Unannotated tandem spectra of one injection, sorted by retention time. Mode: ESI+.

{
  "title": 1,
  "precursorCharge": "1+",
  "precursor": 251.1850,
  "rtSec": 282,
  "mz": [58.958, 56.981, 196.144, 228.893, 235.096, 59.889, 101.037, 150.052, 95.058, 190.901, 224.017, 120.050, 98.931, 208.222, 70.913, 120.905, 218.958, 206.099, 154.019, 171.826, 179.096, 149.145],
  "intensity": [100, 62, 54, 40, 36, 32, 31, 27, 19, 16, 16, 15, 14, 11, 11, 11, 10, 10, 9, 9, 8, 8]
}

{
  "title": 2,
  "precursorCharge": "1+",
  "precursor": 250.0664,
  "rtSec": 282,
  "mz": [81.019, 202.073, 145.077, 101.006, 99.033, 232.062, 226.923, 204.145, 84.014, 57.926, 56.962, 58.894, 86.974, 159.066, 192.793, 79.048, 206.003, 123.119, 84.868, 118.089, 222.028, 165.958],
  "intensity": [100, 91, 81, 76, 75, 70, 64, 63, 60, 59, 54, 52, 48, 38, 35, 34, 31, 27, 22, 21, 20, 20]
}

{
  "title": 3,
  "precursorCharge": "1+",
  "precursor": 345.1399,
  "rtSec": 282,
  "mz": [246.149, 102.035, 223.085, 206.058, 99.020, 222.107, 144.997, 204.988, 107.974, 221.758, 84.039, 185.062, 189.021, 317.942, 128.055, 66.880, 183.989, 250.802, 203.891, 146.126, 202.035, 56.962],
  "intensity": [100, 97, 30, 24, 20, 19, 17, 12, 10, 10, 8, 8, 7, 7, 7, 6, 6, 6, 5, 5, 5, 5]
}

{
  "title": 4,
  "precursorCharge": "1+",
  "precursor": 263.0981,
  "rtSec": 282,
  "mz": [245.177, 202.946, 81.012, 57.046, 207.125, 109.105, 69.029, 161.075, 112.932, 105.100, 216.967, 97.102, 145.116, 217.274, 67.029, 54.975, 209.082, 218.769, 165.039, 235.094, 163.062, 148.895],
  "intensity": [100, 87, 70, 67, 63, 48, 43, 43, 40, 38, 37, 36, 34, 33, 33, 33, 31, 31, 31, 30, 30, 30]
}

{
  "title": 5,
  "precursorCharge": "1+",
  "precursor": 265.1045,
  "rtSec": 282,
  "mz": [102.096, 144.972, 99.024, 163.051, 158.913, 84.021, 57.045, 224.046, 81.077, 177.030, 85.032, 95.074, 201.859, 148.947, 61.976, 72.995, 143.102, 58.907, 147.032, 222.965, 116.946, 247.186],
  "intensity": [100, 76, 48, 31, 29, 26, 26, 26, 25, 23, 20, 19, 16, 16, 16, 16, 16, 16, 15, 13, 12, 12]
}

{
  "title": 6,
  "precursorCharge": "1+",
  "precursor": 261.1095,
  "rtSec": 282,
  "mz": [261.112, 242.904, 219.124, 203.037, 243.258, 233.170, 80.967, 123.069, 215.003, 201.121, 54.891, 149.071, 159.127, 147.170, 219.953, 187.085, 82.943, 109.094, 136.990, 111.151, 204.963, 134.865],
  "intensity": [100, 19, 18, 17, 17, 15, 15, 12, 12, 12, 12, 11, 11, 10, 10, 10, 9, 8, 8, 7, 7, 7]
}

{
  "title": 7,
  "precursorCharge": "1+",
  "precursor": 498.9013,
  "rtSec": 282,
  "mz": [226.915, 158.852, 216.055, 90.924, 391.812, 123.097, 480.914, 291.233, 294.901, 431.034, 284.011, 86.042, 183.955, 202.126, 362.832, 470.542, 485.048, 366.955, 304.834, 177.056, 469.137, 102.007],
  "intensity": [100, 74, 28, 24, 21, 18, 16, 13, 13, 13, 10, 10, 10, 9, 9, 9, 9, 8, 8, 7, 7, 7]
}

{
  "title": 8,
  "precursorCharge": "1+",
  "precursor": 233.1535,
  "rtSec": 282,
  "mz": [57.001, 215.003, 158.972, 84.939, 58.978, 105.107, 131.063, 95.062, 145.057, 71.041, 194.965, 187.136, 190.933, 44.977, 204.844, 171.108, 149.129, 173.065, 119.019, 205.193, 83.087, 121.037],
  "intensity": [100, 84, 75, 69, 54, 51, 46, 35, 34, 32, 31, 29, 28, 28, 28, 27, 26, 26, 26, 25, 23, 23]
}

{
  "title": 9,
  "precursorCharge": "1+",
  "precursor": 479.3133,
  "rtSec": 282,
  "mz": [300.914, 240.985, 372.083, 371.043, 222.001, 225.149, 300.147, 298.113, 242.016, 227.983, 240.001, 149.091, 149.984, 301.956, 226.091, 226.886, 297.002, 223.241, 169.065, 370.151, 220.954, 355.917],
  "intensity": [100, 79, 77, 73, 69, 68, 67, 66, 55, 52, 51, 50, 44, 42, 41, 41, 38, 36, 35, 31, 31, 31]
}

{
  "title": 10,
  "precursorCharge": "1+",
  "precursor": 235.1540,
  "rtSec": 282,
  "mz": [179.058, 56.988, 123.141, 86.103, 102.064, 81.020, 95.031, 68.983, 101.020, 109.045, 112.070, 218.105, 84.087, 207.008, 66.993, 121.039, 217.057, 133.016, 61.939, 175.003, 83.090],
  "intensity": [100, 97, 27, 27, 22, 12, 9, 6, 5, 4, 4, 4, 4, 4, 4, 4, 4, 3, 3, 3, 3]
}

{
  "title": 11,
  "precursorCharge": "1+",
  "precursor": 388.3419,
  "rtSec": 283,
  "mz": [129.044, 111.022, 147.026, 101.080, 71.093, 284.833, 247.064, 226.927, 57.078, 354.866, 370.093, 91.052, 240.937, 227.854, 221.982, 54.977, 355.228, 166.848, 225.005, 194.951, 73.933, 242.212],
  "intensity": [100, 71, 47, 28, 19, 14, 14, 12, 10, 7, 7, 6, 6, 6, 5, 5, 4, 4, 3, 3, 3, 3]
}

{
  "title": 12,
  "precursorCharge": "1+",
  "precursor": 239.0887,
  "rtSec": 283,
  "mz": [221.091, 91.103, 89.040, 73.068, 105.024, 56.938, 123.072, 95.058, 133.015, 81.092, 70.994, 55.005, 108.998, 147.078, 121.023, 197.004, 68.941, 85.066, 162.987, 148.818, 164.965, 136.981],
  "intensity": [100, 87, 50, 44, 43, 28, 24, 21, 15, 14, 13, 12, 12, 12, 11, 10, 10, 10, 9, 9, 9, 8]
}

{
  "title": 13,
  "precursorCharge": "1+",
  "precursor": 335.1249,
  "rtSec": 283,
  "mz": [212.762, 213.104, 148.908, 164.089, 231.065, 319.262, 123.127, 194.819, 150.099, 85.075, 316.052, 243.880, 284.210, 173.053, 89.044, 109.056, 262.132, 129.028, 249.001, 190.027, 258.199, 201.194],
  "intensity": [100, 91, 67, 58, 52, 48, 44, 43, 37, 36, 34, 34, 33, 29, 28, 25, 25, 23, 22, 22, 20, 20]
}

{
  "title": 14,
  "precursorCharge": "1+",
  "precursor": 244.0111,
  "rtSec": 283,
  "mz": [115.118, 164.052, 68.950, 205.070, 223.014, 204.035, 102.053, 99.051, 161.869, 83.082, 101.014, 84.072, 54.966, 145.040, 202.107, 109.011, 140.926, 222.110, 217.875, 72.993, 56.990, 97.118],
  "intensity": [100, 64, 54, 49, 45, 34, 29, 23, 21, 20, 19, 15, 13, 12, 11, 10, 10, 10, 10, 10, 9, 9]
}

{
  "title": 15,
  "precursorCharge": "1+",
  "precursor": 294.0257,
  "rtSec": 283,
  "mz": [225.057, 91.032, 73.015, 227.019, 102.106, 202.116, 216.088, 81.103, 57.055, 143.068, 158.944],
  "intensity": [100, 29, 19, 19, 7, 6, 6, 5, 5, 4, 3]
}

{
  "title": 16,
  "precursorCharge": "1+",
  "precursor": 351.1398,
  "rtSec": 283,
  "mz": [228.086, 101.005, 90.980, 123.096, 172.125, 231.105, 59.022, 255.239, 83.098, 165.032, 245.869, 146.985, 248.008, 290.973, 293.194, 282.760, 242.789, 80.877, 276.913, 94.994, 306.949, 176.977],
  "intensity": [100, 58, 35, 14, 11, 10, 10, 9, 8, 7, 7, 6, 6, 6, 6, 5, 5, 5, 5, 5, 5, 4]
}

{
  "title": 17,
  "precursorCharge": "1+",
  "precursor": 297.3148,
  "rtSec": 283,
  "mz": [226.981, 54.915, 225.053, 90.928, 81.105, 72.967, 226.126, 282.960, 69.019, 83.010, 97.075, 95.123, 138.975, 111.146, 71.023, 85.116, 125.064, 281.042, 279.128, 93.028, 98.979, 121.024],
  "intensity": [100, 60, 49, 29, 27, 27, 20, 20, 17, 11, 10, 10, 10, 10, 9, 8, 8, 7, 7, 7, 7, 6]
}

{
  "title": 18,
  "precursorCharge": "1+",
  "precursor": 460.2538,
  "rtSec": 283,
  "mz": [216.125, 225.068, 300.068, 246.052, 239.064, 226.081, 240.058, 149.051, 166.952, 222.082, 299.111, 221.084, 72.988, 90.930, 150.034, 226.981, 282.110, 168.063, 159.068, 296.270, 360.182, 145.012],
  "intensity": [100, 91, 87, 77, 73, 73, 69, 65, 59, 50, 49, 43, 26, 24, 21, 18, 17, 16, 15, 14, 14, 10]
}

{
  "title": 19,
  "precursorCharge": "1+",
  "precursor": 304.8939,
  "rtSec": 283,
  "mz": [164.079, 102.010, 123.084, 202.008, 143.171, 81.061, 90.984, 144.961, 193.137, 246.285],
  "intensity": [100, 17, 12, 9, 8, 6, 6, 6, 4, 3]
}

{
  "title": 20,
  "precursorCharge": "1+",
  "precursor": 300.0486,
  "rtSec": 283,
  "mz": [123.090, 102.104, 216.168, 202.095, 86.006, 143.080, 193.172, 80.984, 159.039, 282.075, 250.176, 144.986, 84.994, 206.221, 245.037, 57.026, 164.038, 227.239, 91.031, 115.115, 99.019, 61.944],
  "intensity": [100, 85, 80, 78, 78, 72, 48, 36, 32, 31, 29, 17, 16, 15, 15, 14, 14, 13, 13, 13, 12, 12]
}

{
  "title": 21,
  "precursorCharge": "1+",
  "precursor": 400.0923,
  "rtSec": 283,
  "mz": [258.956, 215.127, 56.959, 199.095, 101.098, 85.006, 57.945, 381.902, 300.081, 142.896, 55.004, 221.040, 86.080, 200.027, 111.118, 133.165, 351.867, 83.909, 182.934, 176.158, 112.006, 352.170],
  "intensity": [100, 47, 42, 39, 30, 23, 22, 20, 20, 20, 17, 16, 16, 16, 16, 14, 12, 12, 11, 11, 11, 10]
}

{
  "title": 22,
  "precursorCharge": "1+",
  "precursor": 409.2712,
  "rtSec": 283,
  "mz": [228.976, 270.874, 56.892, 146.897, 226.008, 267.110, 363.142, 230.991, 90.934, 98.925, 166.942, 122.991, 80.943, 391.813, 178.000, 348.716, 247.262, 352.721, 193.127, 267.815, 168.076, 199.919],
  "intensity": [100, 82, 26, 14, 10, 10, 10, 9, 8, 8, 8, 7, 7, 6, 6, 6, 5, 5, 5, 5, 5, 5]
}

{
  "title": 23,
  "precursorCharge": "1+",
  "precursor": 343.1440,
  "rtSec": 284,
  "mz": [202.939, 220.115, 327.170, 221.169, 144.101, 164.038, 201.950, 91.102, 93.115, 102.126, 74.932, 84.883, 244.262, 71.072, 133.059, 260.034, 98.943, 173.210, 327.962, 56.944, 210.949, 177.099],
  "intensity": [100, 36, 27, 22, 18, 17, 15, 12, 11, 8, 8, 8, 8, 7, 7, 7, 6, 6, 6, 6, 6, 6]
}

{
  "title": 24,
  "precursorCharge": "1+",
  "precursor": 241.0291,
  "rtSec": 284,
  "mz": [157.902, 126.097, 216.016, 86.041, 175.969, 159.891, 114.114, 214.036, 123.166, 129.919, 234.068, 58.026, 164.179, 81.017, 84.055, 223.915, 170.975, 201.944, 56.918, 108.003, 128.095, 67.083],
  "intensity": [100, 81, 75, 71, 59, 53, 29, 23, 10, 8, 8, 8, 8, 7, 7, 6, 6, 6, 5, 5, 5, 4]
}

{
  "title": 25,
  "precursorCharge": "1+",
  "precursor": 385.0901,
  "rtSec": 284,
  "mz": [227.073, 224.965, 241.087, 149.022, 239.015, 300.904, 167.082, 225.946, 223.121, 299.071, 221.102, 102.052, 297.970, 91.035, 228.924, 245.992, 264.094, 72.924, 143.982, 151.044, 161.893, 99.082],
  "intensity": [100, 52, 47, 45, 37, 35, 32, 30, 24, 22, 19, 19, 18, 18, 17, 14, 14, 13, 12, 12, 11, 11]
}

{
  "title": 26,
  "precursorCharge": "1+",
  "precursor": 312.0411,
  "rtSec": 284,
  "mz": [239.939, 222.082, 224.973, 221.125, 239.009, 226.080, 91.126, 73.004, 57.017, 141.982, 163.928, 92.115, 74.033, 87.021, 202.071, 255.752, 84.975, 101.114, 227.857, 86.003, 176.094, 229.892],
  "intensity": [100, 53, 42, 39, 34, 23, 21, 16, 14, 12, 11, 8, 8, 7, 7, 5, 5, 5, 5, 5, 4, 4]
}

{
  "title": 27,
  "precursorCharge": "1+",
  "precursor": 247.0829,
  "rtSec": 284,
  "mz": [225.091, 230.068, 101.046, 106.061, 203.978, 71.098, 223.883, 175.992, 153.048, 100.067, 58.048, 174.116, 56.971, 165.948, 220.967, 73.065, 188.068, 96.912, 99.029, 211.777, 164.214, 130.150],
  "intensity": [100, 41, 36, 30, 28, 22, 18, 16, 15, 15, 13, 13, 12, 12, 12, 12, 12, 11, 11, 10, 10, 10]
}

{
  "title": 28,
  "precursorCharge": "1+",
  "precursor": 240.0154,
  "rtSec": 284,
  "mz": [222.094, 124.934, 99.026, 73.038, 89.118, 90.959, 158.104, 184.163, 117.081, 92.102, 44.921, 217.034, 56.949, 103.090, 135.006, 104.094, 84.904, 198.911, 214.111, 194.221, 167.947, 155.975],
  "intensity": [100, 47, 43, 29, 27, 27, 22, 22, 21, 19, 18, 15, 13, 12, 11, 11, 10, 10, 9, 8, 8, 8]
}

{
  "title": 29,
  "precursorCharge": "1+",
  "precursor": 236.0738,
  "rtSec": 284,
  "mz": [219.032, 56.969, 180.125, 95.056, 140.965, 179.079, 57.940, 102.034, 84.997, 58.942, 212.760, 218.024, 122.953, 86.019, 124.076, 104.042, 71.094, 89.057, 80.942, 192.044, 189.794, 204.171],
  "intensity": [100, 63, 45, 41, 39, 25, 19, 15, 12, 10, 10, 10, 8, 7, 7, 6, 5, 5, 5, 5, 5, 5]
}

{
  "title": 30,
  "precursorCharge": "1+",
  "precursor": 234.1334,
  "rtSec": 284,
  "mz": [217.124, 173.020, 155.067, 110.967, 210.968, 84.948, 83.081, 54.903, 129.053, 101.061, 84.002, 89.097, 102.044, 70.971, 147.022, 198.995, 56.964, 99.033, 122.101, 81.093, 103.021, 206.049],
  "intensity": [100, 96, 80, 55, 25, 22, 21, 15, 15, 14, 12, 11, 11, 10, 10, 9, 9, 8, 7, 7, 7, 7]
}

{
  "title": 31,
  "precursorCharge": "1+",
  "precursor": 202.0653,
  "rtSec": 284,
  "mz": [102.085, 144.997, 61.964, 84.067, 99.054, 115.098, 100.991, 114.121, 122.974, 85.009, 146.068, 43.950, 56.986, 183.986, 54.896, 57.984, 80.956, 100.136, 174.000, 171.984],
  "intensity": [100, 35, 34, 24, 19, 17, 14, 10, 10, 10, 8, 7, 6, 6, 6, 5, 4, 4, 3, 3]
}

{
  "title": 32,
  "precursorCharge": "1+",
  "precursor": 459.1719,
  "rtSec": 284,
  "mz": [225.119, 299.871, 226.021, 216.095, 240.097, 148.931, 166.957, 299.012, 246.057, 221.871, 73.041, 150.100, 221.111, 239.146, 296.112, 159.001, 168.035, 123.107, 238.782, 300.341, 370.317, 369.926],
  "intensity": [100, 75, 72, 72, 67, 64, 62, 60, 48, 39, 38, 36, 35, 33, 31, 30, 27, 23, 22, 21, 17, 15]
}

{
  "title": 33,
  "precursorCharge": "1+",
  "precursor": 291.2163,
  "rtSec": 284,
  "mz": [56.924, 291.213, 58.950, 123.028, 273.117, 99.124, 175.151, 148.915, 101.032, 201.990, 68.974, 121.034, 115.100, 233.253, 104.968, 81.101, 193.163, 54.965, 137.015, 107.114, 93.005, 147.150],
  "intensity": [100, 89, 39, 33, 26, 21, 19, 19, 19, 17, 16, 15, 14, 14, 14, 14, 14, 14, 14, 12, 12, 11]
}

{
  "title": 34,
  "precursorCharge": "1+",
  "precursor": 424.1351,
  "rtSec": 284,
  "mz": [98.982, 282.910, 301.155, 102.129, 283.227, 123.067, 309.169, 299.904, 406.082, 210.930],
  "intensity": [100, 13, 11, 10, 8, 7, 7, 4, 4, 3]
}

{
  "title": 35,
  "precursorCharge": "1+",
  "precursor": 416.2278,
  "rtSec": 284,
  "mz": [119.114, 120.127, 216.178, 202.182, 345.907, 123.057, 70.928, 91.066, 73.005, 255.262, 129.156, 176.059, 158.962, 115.102, 398.054, 344.211, 81.069, 344.937, 345.354, 100.992, 85.025, 363.317],
  "intensity": [100, 63, 55, 38, 28, 21, 14, 12, 7, 7, 7, 7, 7, 7, 6, 6, 5, 5, 5, 5, 4, 4]
}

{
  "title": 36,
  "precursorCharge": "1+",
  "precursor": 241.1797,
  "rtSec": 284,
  "mz": [69.072, 56.980, 97.081, 109.117, 54.979, 223.165, 83.059, 71.016, 81.104, 197.033, 158.853, 84.970, 66.890, 95.019, 156.852, 111.134, 212.879, 100.046, 105.008, 185.142, 125.167, 114.071],
  "intensity": [100, 81, 74, 52, 49, 44, 39, 39, 38, 38, 36, 35, 33, 33, 32, 32, 31, 30, 27, 27, 25, 25]
}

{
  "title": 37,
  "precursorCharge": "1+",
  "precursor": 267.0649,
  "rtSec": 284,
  "mz": [243.968, 84.909, 225.978, 56.919, 98.917, 249.123, 69.045, 94.980, 109.074, 102.897, 225.042, 123.039, 97.075, 161.069, 80.962, 149.059, 170.895, 158.975, 194.873, 107.036, 221.037, 125.094],
  "intensity": [100, 100, 66, 24, 23, 15, 14, 13, 13, 12, 12, 12, 11, 10, 8, 7, 7, 7, 6, 6, 6, 6]
}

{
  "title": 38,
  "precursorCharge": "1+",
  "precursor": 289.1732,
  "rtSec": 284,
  "mz": [90.911, 99.044, 148.038, 165.969, 220.889, 120.969, 271.258, 56.938, 95.060, 148.908, 85.101, 147.112, 163.966, 228.885, 71.094, 83.118],
  "intensity": [100, 30, 24, 20, 19, 7, 6, 4, 4, 4, 4, 4, 4, 4, 3, 3]
}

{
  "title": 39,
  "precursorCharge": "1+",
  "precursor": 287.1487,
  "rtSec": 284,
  "mz": [99.056, 68.956, 161.908, 111.104, 72.943, 269.092, 231.121, 83.021, 80.998, 62.989, 217.922, 161.025, 125.014, 241.118, 116.962, 54.898, 132.991, 215.152, 185.046, 57.062, 158.924, 123.117],
  "intensity": [100, 30, 25, 25, 23, 22, 17, 15, 15, 14, 14, 14, 13, 13, 13, 12, 12, 12, 11, 9, 8, 7]
}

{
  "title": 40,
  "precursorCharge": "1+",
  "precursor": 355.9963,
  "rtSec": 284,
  "mz": [91.000, 286.141, 73.032, 284.931, 232.758, 285.762, 73.986, 233.086, 269.897, 91.995, 215.076, 250.788, 226.865, 232.202, 202.019, 249.244, 121.078, 312.311, 161.009, 133.017, 93.077, 186.862],
  "intensity": [100, 89, 74, 55, 52, 39, 35, 30, 26, 19, 19, 16, 14, 14, 14, 12, 11, 9, 8, 7, 7, 7]
}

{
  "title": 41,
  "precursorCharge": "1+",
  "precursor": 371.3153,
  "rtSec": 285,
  "mz": [91.059, 286.896, 284.976, 92.940, 146.932, 129.023, 73.021, 355.194, 357.035, 148.121, 305.078, 302.784, 249.931, 91.970, 187.084, 260.999, 356.660, 101.080, 72.018, 169.188, 130.029, 302.137],
  "intensity": [100, 70, 54, 44, 37, 36, 36, 34, 30, 27, 26, 18, 18, 17, 16, 15, 15, 14, 13, 12, 11, 11]
}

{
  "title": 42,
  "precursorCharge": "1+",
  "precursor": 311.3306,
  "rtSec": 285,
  "mz": [239.130, 221.105, 224.999, 91.062, 72.962, 56.914, 227.069, 85.018, 97.058, 68.934, 293.122, 125.093, 83.014],
  "intensity": [100, 91, 45, 21, 20, 10, 7, 6, 5, 4, 4, 3, 3]
}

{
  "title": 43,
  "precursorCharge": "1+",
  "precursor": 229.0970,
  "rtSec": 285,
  "mz": [100.087, 69.025, 114.126, 108.022, 54.983, 115.049, 88.052, 151.016, 83.080, 96.987, 95.106, 72.974, 145.060, 108.958, 57.006, 84.988, 210.880, 71.085, 105.014, 67.070],
  "intensity": [100, 28, 17, 17, 13, 13, 12, 7, 7, 6, 5, 4, 4, 4, 4, 4, 3, 3, 3, 3]
}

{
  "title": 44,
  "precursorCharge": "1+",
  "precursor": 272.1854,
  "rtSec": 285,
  "mz": [163.929, 57.895, 123.079, 254.150, 56.937, 84.979, 81.025, 230.085, 201.929, 83.073, 139.946, 150.148, 70.920, 153.015, 130.063, 104.008, 142.162, 175.183, 109.064, 96.961, 54.930, 143.080],
  "intensity": [100, 19, 18, 15, 15, 12, 11, 9, 8, 7, 7, 7, 5, 5, 5, 5, 4, 4, 4, 4, 4, 4]
}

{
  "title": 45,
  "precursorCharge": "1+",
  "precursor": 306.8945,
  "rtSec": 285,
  "mz": [90.966, 170.980, 121.113, 165.025, 99.010, 164.019, 177.131, 149.092, 58.963, 289.240, 123.003, 201.140, 86.118, 182.936, 186.946, 95.134, 56.979, 102.039, 213.098, 109.058, 112.992, 260.980],
  "intensity": [100, 86, 85, 63, 42, 36, 33, 31, 30, 28, 28, 28, 26, 26, 23, 22, 22, 21, 20, 19, 19, 18]
}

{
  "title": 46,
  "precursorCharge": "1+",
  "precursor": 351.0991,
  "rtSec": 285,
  "mz": [98.980, 80.976, 91.001, 100.063, 141.977, 85.022, 229.866, 145.027, 56.890, 83.055, 123.140, 202.161, 293.027, 335.110, 159.031, 107.019, 114.912, 263.019, 185.006, 259.077, 54.935, 336.878],
  "intensity": [100, 43, 37, 37, 31, 28, 28, 28, 22, 22, 21, 20, 19, 17, 17, 16, 16, 15, 14, 14, 14, 14]
}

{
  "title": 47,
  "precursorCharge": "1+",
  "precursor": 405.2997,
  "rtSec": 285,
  "mz": [227.058, 226.047, 71.043, 148.903, 298.298, 301.993, 228.103, 224.959, 84.940, 241.958, 135.084, 223.082, 240.012, 166.918, 196.998, 296.019, 109.120, 297.862, 240.861, 257.273, 300.998, 316.127],
  "intensity": [100, 99, 80, 80, 61, 55, 53, 48, 33, 31, 28, 26, 23, 23, 22, 22, 22, 21, 21, 20, 20, 20]
}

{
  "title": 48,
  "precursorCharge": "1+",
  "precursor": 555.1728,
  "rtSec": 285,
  "mz": [222.877, 297.092, 356.062, 241.169, 363.875, 414.315, 297.908, 519.214, 360.919, 366.699, 520.085, 216.098, 221.049, 435.138, 508.541, 497.259, 359.174, 446.766, 243.857, 224.284, 254.117, 195.022],
  "intensity": [100, 78, 73, 69, 61, 57, 49, 48, 44, 41, 40, 36, 35, 35, 34, 34, 33, 32, 32, 31, 30, 29]
}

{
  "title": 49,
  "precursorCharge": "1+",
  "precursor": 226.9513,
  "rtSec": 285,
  "mz": [54.948, 83.025, 90.951, 72.958, 84.922, 121.047, 56.936, 209.050, 103.027, 204.082],
  "intensity": [100, 53, 25, 23, 17, 4, 4, 3, 3, 3]
}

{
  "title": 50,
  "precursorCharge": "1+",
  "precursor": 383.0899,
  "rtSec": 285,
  "mz": [242.048, 216.009, 327.077, 202.969, 126.091, 259.960, 85.102, 259.308, 247.089, 159.995, 207.202, 282.288, 56.932, 321.232, 109.068, 333.166, 270.844, 90.951, 95.076, 350.088, 124.931, 296.126],
  "intensity": [100, 46, 30, 28, 24, 19, 11, 10, 10, 8, 7, 7, 7, 7, 6, 6, 6, 5, 5, 5, 5, 5]
}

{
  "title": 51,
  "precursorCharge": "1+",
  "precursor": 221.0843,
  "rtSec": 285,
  "mz": [149.047, 72.976, 205.061, 93.068, 177.075, 74.966, 123.052, 209.016, 121.095, 100.104, 69.056],
  "intensity": [100, 16, 9, 6, 6, 5, 4, 4, 3, 3, 3]
}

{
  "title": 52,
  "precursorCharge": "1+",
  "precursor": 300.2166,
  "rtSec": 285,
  "mz": [143.041, 123.146, 216.134, 86.088, 202.086, 101.972, 56.972, 81.067, 159.049, 250.107, 193.107, 85.086, 84.046, 115.087, 99.077, 227.148, 282.078, 184.018, 83.031, 71.005, 245.200, 57.994],
  "intensity": [100, 98, 97, 83, 77, 76, 49, 38, 38, 33, 33, 24, 24, 19, 17, 16, 15, 12, 10, 10, 10, 10]
}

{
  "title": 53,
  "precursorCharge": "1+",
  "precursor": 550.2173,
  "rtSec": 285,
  "mz": [240.074, 220.948, 222.077, 240.992, 222.948, 227.065, 226.092, 225.014, 239.034, 370.052, 242.032, 149.024, 224.026, 297.127, 300.069, 371.949, 301.037, 167.033, 302.032, 299.117, 227.884, 168.004],
  "intensity": [100, 69, 65, 65, 59, 53, 52, 52, 49, 40, 38, 37, 37, 31, 31, 30, 27, 26, 24, 21, 19, 18]
}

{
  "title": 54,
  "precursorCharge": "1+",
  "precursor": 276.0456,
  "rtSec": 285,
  "mz": [204.058, 221.997, 99.035, 259.029, 57.035, 152.122, 242.165, 81.105, 90.931, 70.914, 109.056, 84.943, 217.163, 232.087, 202.169, 185.004, 252.937, 211.266, 177.036, 211.833, 100.114, 206.086],
  "intensity": [100, 81, 54, 14, 14, 13, 12, 12, 12, 11, 10, 9, 8, 8, 8, 8, 8, 7, 7, 7, 7, 7]
}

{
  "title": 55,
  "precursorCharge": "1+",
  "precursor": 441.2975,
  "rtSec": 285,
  "mz": [441.292, 99.091, 352.109, 102.092, 140.172, 184.017, 315.164, 341.174, 57.998, 126.998, 266.926, 87.017],
  "intensity": [100, 67, 25, 21, 7, 6, 5, 3, 2, 2, 2, 2]
}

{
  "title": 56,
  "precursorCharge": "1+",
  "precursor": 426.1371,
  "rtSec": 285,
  "mz": [228.976, 349.039, 271.133, 270.820, 101.113, 288.731, 426.137, 56.987, 285.115, 290.052, 368.125, 385.135, 221.844, 193.014, 58.917, 259.921, 333.035, 357.285],
  "intensity": [100, 32, 29, 23, 20, 13, 9, 8, 5, 5, 5, 4, 4, 4, 3, 3, 3, 3]
}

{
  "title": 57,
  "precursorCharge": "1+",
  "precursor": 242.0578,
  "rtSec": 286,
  "mz": [157.871, 216.036, 85.999, 126.019, 159.913, 176.107, 213.977, 102.105, 234.044, 114.026, 81.033, 123.130, 115.066, 183.888, 199.965, 54.918, 57.019, 58.048, 130.132, 142.978, 124.955, 145.137],
  "intensity": [100, 70, 46, 36, 34, 14, 13, 12, 12, 11, 9, 9, 8, 8, 8, 7, 7, 7, 7, 7, 6, 6]
}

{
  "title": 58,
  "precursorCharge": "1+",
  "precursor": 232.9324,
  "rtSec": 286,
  "mz": [215.045, 57.038, 159.015, 186.987, 174.928, 84.899, 163.073, 173.075, 95.066, 105.094, 69.080, 205.176, 194.929, 131.019, 106.989, 99.027, 206.917, 133.141, 177.061, 119.055, 123.152, 103.064],
  "intensity": [100, 85, 69, 57, 53, 47, 45, 43, 37, 31, 30, 29, 29, 28, 27, 25, 24, 24, 21, 21, 21, 20]
}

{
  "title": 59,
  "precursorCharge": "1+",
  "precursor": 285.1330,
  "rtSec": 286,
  "mz": [244.117, 99.013, 268.944, 159.969, 85.030, 56.890, 225.942, 160.891, 142.988, 70.949, 54.949, 143.933, 81.043, 203.101, 88.989, 124.953, 216.125, 62.885, 142.014, 267.070, 222.861, 214.138],
  "intensity": [100, 65, 64, 63, 63, 42, 34, 28, 28, 28, 27, 26, 26, 23, 23, 22, 22, 21, 20, 19, 19, 18]
}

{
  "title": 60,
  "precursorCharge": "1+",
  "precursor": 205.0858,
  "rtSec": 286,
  "mz": [161.015, 95.094, 123.079, 189.118, 147.070, 105.079, 109.149, 149.144, 56.950, 150.884, 81.044, 73.008, 137.123, 121.110, 163.113, 90.942, 196.818, 68.903, 58.922, 111.061, 54.901, 93.025],
  "intensity": [100, 97, 93, 89, 80, 78, 73, 66, 62, 60, 57, 56, 50, 49, 46, 44, 37, 37, 36, 34, 32, 31]
}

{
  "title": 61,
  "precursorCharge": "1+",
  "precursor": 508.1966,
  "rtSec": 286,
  "mz": [225.979, 243.905, 142.163, 216.894, 386.048, 408.144, 90.958, 411.270, 494.115, 411.935, 244.229, 417.788, 450.305, 439.807, 303.071, 294.314, 385.259, 367.183, 342.265, 174.996, 399.835, 177.843],
  "intensity": [100, 74, 72, 63, 61, 61, 58, 58, 56, 54, 50, 50, 48, 45, 43, 43, 42, 41, 38, 38, 38, 37]
}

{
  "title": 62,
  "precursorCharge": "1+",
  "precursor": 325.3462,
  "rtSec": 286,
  "mz": [56.994, 70.936, 83.037, 69.089, 307.047, 97.002, 85.000, 111.030, 144.947, 213.100, 58.933, 137.013, 152.922, 147.144, 122.885, 165.138, 209.171, 101.133, 251.022, 113.148, 263.238, 94.943],
  "intensity": [100, 72, 58, 52, 47, 40, 39, 39, 35, 30, 28, 22, 20, 18, 17, 16, 16, 15, 14, 14, 14, 13]
}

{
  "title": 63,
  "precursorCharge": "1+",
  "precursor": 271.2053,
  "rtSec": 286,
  "mz": [88.011, 141.981, 56.985, 80.950, 54.906, 145.177, 134.998, 147.009, 129.995, 102.116, 109.026, 68.913, 95.021, 220.972, 164.940, 122.997, 102.928, 111.092, 252.957, 210.968, 98.967, 201.962],
  "intensity": [100, 100, 89, 89, 82, 81, 74, 71, 65, 62, 55, 51, 49, 47, 46, 45, 43, 38, 37, 37, 36, 33]
}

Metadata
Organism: Homo sapiens
Mass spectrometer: Orbitrap Eclipse
Study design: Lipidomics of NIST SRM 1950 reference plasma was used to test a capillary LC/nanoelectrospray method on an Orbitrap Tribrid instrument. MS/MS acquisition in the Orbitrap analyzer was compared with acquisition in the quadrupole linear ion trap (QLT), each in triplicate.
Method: MS/MS in quadrupole linear ion trap
Material: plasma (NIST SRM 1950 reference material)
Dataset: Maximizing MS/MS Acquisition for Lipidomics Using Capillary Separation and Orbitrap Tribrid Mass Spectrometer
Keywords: lipidomics, nanoLC, tribrid instrument
Repository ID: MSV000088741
